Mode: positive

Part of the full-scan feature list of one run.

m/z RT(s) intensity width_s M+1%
245.886 810 1.7e1 7 -
290.623 810 1.5e1 8 -
110.516 811 4.1e0 5 -
505.272 811 1.6e1 5 -
158.967 811 1.5e1 5 -
313.920 811 1.1e1 4 -
101.018 811 8.1e0 3 -
110.023 812 2.8e1 13 -
108.971 812 4.1e0 4 -
213.905 812 4.0e0 5 -
101.512 812 1.5e1 15 -
161.978 813 6.1e0 3 -
111.976 813 4.1e0 2 -
115.969 814 3.1e1 31 -
284.920 814 2.3e1 10 -
156.991 814 8.1e0 5 -
337.286 814 2.0e1 5 -
312.273 815 2.1e1 6 -
102.096 815 1.1e1 3 -
114.018 815 9.7e0 4 -
103.961 815 6.1e0 5 -
444.369 815 4.1e0 3 -
149.029 815 7.3e0 3 -
154.974 816 2.1e1 6 -
113.516 816 4.1e0 6 -
746.598 816 9.1e0 4 -
141.993 817 3.7e1 5 -
256.923 817 1.1e1 4 -
158.969 817 1.1e1 4 -
141.001 818 3.9e1 9 -
100.019 818 1.7e1 3 -
790.577 818 4.1e0 4 -
243.893 818 4.1e1 6 -
115.972 818 3.2e1 13 -
447.266 818 2.4e1 8 -
145.968 818 1.5e1 4 -
302.991 818 1.1e1 5 -
178.999 818 1.0e1 5 -
145.000 819 1.3e1 4 -
539.194 819 1.5e1 2 -
